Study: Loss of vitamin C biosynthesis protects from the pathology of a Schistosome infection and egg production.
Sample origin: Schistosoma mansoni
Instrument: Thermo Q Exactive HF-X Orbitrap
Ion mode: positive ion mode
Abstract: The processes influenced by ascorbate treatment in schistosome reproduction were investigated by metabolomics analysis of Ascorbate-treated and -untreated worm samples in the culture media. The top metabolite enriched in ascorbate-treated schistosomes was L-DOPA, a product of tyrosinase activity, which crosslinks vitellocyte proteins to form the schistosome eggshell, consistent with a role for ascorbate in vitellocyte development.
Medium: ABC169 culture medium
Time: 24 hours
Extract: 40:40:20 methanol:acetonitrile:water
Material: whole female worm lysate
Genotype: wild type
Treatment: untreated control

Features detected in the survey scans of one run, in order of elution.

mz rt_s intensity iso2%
297.081 839 6.1e4 -
70.066 839 5.7e4 -
447.115 840 2.6e5 -
148.060 840 1.2e5 -
317.933 840 8.2e4 -
295.102 841 1.3e5 -
204.994 841 8.7e4 -
85.028 841 4.6e4 -
227.060 843 5.6e5 -
299.977 843 1.4e5 -
212.089 843 1.1e5 -
212.152 843 8.6e4 -
183.061 843 7.7e4 -
258.021 843 7.2e4 -
109.101 843 7.2e4 -
202.180 843 5.8e4 -
263.027 843 5.5e4 -
82.052 843 5.0e4 -
154.044 843 3.9e4 -
275.977 844 2.0e5 -
393.946 844 6.4e4 -
225.379 844 6.2e4 -
351.936 845 1.6e5 -
212.100 845 1.4e5 -
239.027 845 8.0e4 -
256.983 845 7.6e4 -
299.061 845 6.9e4 -
322.077 845 5.9e4 -
222.054 845 5.5e4 -
106.050 846 2.1e5 -
186.123 846 2.1e5 -
129.065 846 1.4e5 -
111.074 846 1.1e5 -
335.944 846 9.8e4 -
279.092 846 9.0e4 -
334.960 846 8.0e4 -
152.070 846 6.7e4 -
224.063 846 6.2e4 -
265.007 846 6.1e4 -
190.049 846 5.8e4 -
370.981 846 4.9e4 -
93.045 847 9.4e4 -
293.988 847 9.0e4 -
359.027 847 8.2e4 -
156.113 847 7.9e4 -
150.112 847 7.0e4 -
297.081 847 6.7e4 -
300.470 847 5.0e4 -
173.091 847 5.0e4 -
169.096 847 4.6e4 -
545.997 847 4.6e4 -
143.039 848 1.2e5 -
81.033 848 4.9e4 -
376.899 848 4.4e4 -
118.083 850 1.1e5 -
89.071 850 1.1e5 -
198.123 850 8.4e4 -
83.049 850 6.5e4 -
235.080 850 5.0e4 -
139.987 850 4.1e4 -
280.983 851 9.8e4 -
94.929 851 6.6e4 -
87.055 851 6.0e4 -
75.100 852 8.8e4 -
225.377 853 9.2e4 -
145.008 853 7.3e4 -
257.149 853 6.9e4 -
151.096 853 6.4e4 -
391.283 853 6.3e4 -
137.070 853 6.1e4 -
222.000 854 6.2e5 -
298.943 854 2.2e5 -
212.101 854 1.5e5 -
339.970 854 8.4e4 -
158.153 854 6.8e4 -
496.866 854 5.1e4 -
284.221 854 5.0e4 -
245.070 854 4.9e4 -
83.060 855 2.6e6 -
185.050 855 1.2e5 -
178.122 855 9.8e4 -
159.076 855 7.7e4 -
212.164 855 6.2e4 -
140.107 855 5.7e4 -
156.990 855 4.2e4 -
171.112 856 1.4e6 -
106.086 856 4.4e5 -
96.063 856 2.3e5 -
146.980 856 1.6e5 -
128.081 856 1.5e5 -
310.200 856 1.3e5 -
405.198 856 1.1e5 -
167.081 856 8.0e4 -
257.967 856 7.5e4 -
333.168 856 7.4e4 -
202.107 856 7.4e4 -
205.047 856 7.4e4 -
239.138 856 6.9e4 -
562.342 856 6.1e4 -
122.106 856 5.7e4 -
190.107 856 5.6e4 -
98.071 856 5.4e4 -
148.096 856 5.3e4 -
85.084 856 4.9e4 -
228.063 856 4.7e4 -
150.026 856 4.5e4 -
104.070 858 1.5e6 -
152.047 858 1.9e5 -
468.853 858 1.5e5 -
156.080 858 1.1e5 -
189.073 858 1.0e5 -
239.148 858 9.9e4 -
340.949 858 8.9e4 -
274.993 858 7.5e4 -
1029.763 858 6.7e4 -
155.154 858 6.7e4 -
95.043 858 4.8e4 -
214.099 858 4.5e4 -
202.180 858 3.9e4 -
185.987 858 3.5e4 -
81.070 859 6.8e4 -
391.910 860 7.9e4 -
297.959 860 5.9e4 -
772.271 860 5.6e4 -
224.063 860 3.7e4 -
213.094 860 3.6e4 -
307.017 861 9.4e4 -
194.153 861 8.1e4 -
382.043 861 6.4e4 -
393.946 861 5.5e4 -
421.172 862 7.0e4 -
136.075 862 6.9e4 -
222.054 862 5.3e4 -
211.107 862 4.8e4 -
344.227 862 4.6e4 -
170.117 862 4.6e4 -
144.927 863 2.7e5 -
187.037 863 2.1e5 -
97.039 863 2.0e5 -
212.099 863 1.4e5 -
126.102 863 1.4e5 -
139.050 863 7.8e4 -
199.107 863 7.2e4 -
166.107 863 6.1e4 -
133.060 863 5.9e4 -
94.065 863 4.2e4 -
244.190 863 3.5e4 -
212.101 865 1.0e5 -
112.050 865 8.6e4 -
228.231 865 6.2e4 -
173.092 865 5.1e4 -
145.097 865 5.0e4 -
209.153 865 3.7e4 -
162.034 866 5.1e5 -
138.054 866 7.5e4 -
367.910 866 6.4e4 -
420.317 866 5.0e4 -
158.154 866 4.9e4 -
157.097 866 4.8e4 -
236.148 866 4.7e4 -
438.840 866 3.9e4 -
204.044 867 9.8e5 -
144.023 867 2.1e5 -
118.089 867 1.3e5 -
194.084 867 9.4e4 -
156.080 867 8.4e4 -
212.153 867 7.6e4 -
141.065 867 7.3e4 -
94.929 867 6.3e4 -
167.048 867 5.6e4 -
313.175 867 5.2e4 -
95.078 867 5.2e4 -
190.049 867 4.6e4 -
100.039 867 3.7e4 -
462.145 868 1.5e6 -
445.118 868 1.4e6 -
429.087 868 6.1e5 -
402.178 868 3.4e5 -
225.042 868 1.4e5 -
317.933 868 8.9e4 -
404.175 868 6.1e4 -
352.970 868 5.1e4 -
545.997 868 4.9e4 -
433.330 868 4.8e4 -
195.122 869 1.1e5 -
77.804 881 1.0e3 -
77.816 884 1.3e3 -
77.873 888 1.2e3 -
100.350 899 8.9e2 -
300.472 900 1.5e3 -
77.806 908 9.6e2 -
225.377 928 4.1e3 -
77.863 942 1.6e3 -
77.806 944 1.2e3 -
77.817 946 1.5e3 -
77.874 954 1.3e3 -
300.472 962 1.9e3 -
77.862 963 1.1e3 -
77.806 966 9.0e2 -
77.840 969 1.2e3 -
225.380 977 4.0e3 -
77.863 981 1.0e3 -
77.842 994 1.0e3 -
77.808 1004 1.1e3 -
77.819 1005 1.3e3 -
77.876 1009 1.1e3 -
225.381 1013 3.7e3 -
77.864 1019 1.3e3 -
300.472 1021 1.6e3 -
77.876 1024 1.1e3 -
113.284 1032 9.7e2 -
77.808 1033 1.1e3 -
300.470 1037 1.9e3 -
77.866 1045 1.4e3 -
225.385 1058 4.2e3 -
300.471 1060 1.7e3 -
225.385 1063 3.8e3 -
77.809 1063 1.3e3 -
77.866 1064 1.2e3 -
225.386 1089 3.6e3 -
77.809 1090 1.2e3 -
77.877 1105 1.2e3 -
300.470 1112 1.8e3 -
77.844 1112 1.1e3 -
77.866 1117 1.0e3 -
225.388 1124 4.2e3 -
77.809 1132 1.1e3 -
77.866 1138 1.4e3 -
89.513 1160 1.1e3 -
77.877 1168 1.1e3 -
225.390 1174 4.3e3 -
77.843 1175 9.9e2 -
300.471 1184 1.7e3 -
300.470 1190 2.0e3 -
77.810 1191 1.2e3 -
225.393 1202 4.3e3 -
77.820 1206 1.6e3 -
77.843 1211 1.3e3 -
225.390 1229 2.6e3 -
77.810 1240 1.2e3 -
77.822 1252 1.6e3 -
225.394 1253 3.6e3 -
300.472 1253 2.1e3 -
77.844 1258 9.9e2 -
225.395 1264 3.8e3 -
77.810 1268 1.5e3 -
77.878 1277 1.3e3 -
77.844 1283 8.7e2 -
300.472 1307 1.4e3 -
225.396 1308 4.0e3 -
77.869 1308 1.3e3 -
77.880 1314 1.1e3 -
225.398 1318 4.1e3 -
77.847 1339 1.1e3 -
77.813 1342 1.4e3 -
77.869 1342 1.0e3 -
225.400 1343 3.9e3 -
113.285 1349 8.1e2 -
77.847 1357 8.4e2 -
225.403 1366 2.5e3 -
77.881 1370 1.2e3 -
77.846 1376 1.2e3 -
225.400 1378 4.1e3 -
225.401 1399 3.9e3 -
124.087 1400 3.3e3 -
89.503 1400 1.0e3 -
77.846 1401 1.1e3 -
300.470 1409 2.1e3 -
77.812 1412 1.2e3 -
225.403 1413 4.0e3 -
77.880 1413 1.2e3 -
77.824 1415 1.4e3 -
77.846 1422 1.1e3 -
77.879 1439 1.1e3 -
113.279 1440 9.7e2 -
77.823 1446 1.4e3 -
77.868 1447 1.2e3 -
225.406 1450 3.6e3 -
77.845 1463 9.1e2 -
77.868 1465 1.3e3 -
225.407 1474 2.2e3 -
225.405 1478 4.2e3 -
77.845 1482 8.2e2 -
77.867 1494 1.3e3 -
225.406 1504 3.8e3 -
77.844 1504 1.0e3 -
77.810 1512 1.1e3 -
77.821 1523 1.4e3 -
77.877 1524 1.3e3 -
77.844 1527 1.3e3 -
77.811 1537 1.2e3 -
124.087 1546 1.7e3 -
300.470 1550 2.0e3 -
77.823 1559 1.5e3 -
225.405 1563 3.3e3 -
300.471 1566 1.5e3 -
77.879 1566 1.2e3 -
77.868 1567 1.1e3 -
225.407 1574 4.2e3 -
77.823 1587 1.4e3 -
77.868 1587 1.1e3 -
77.846 1609 1.3e3 -
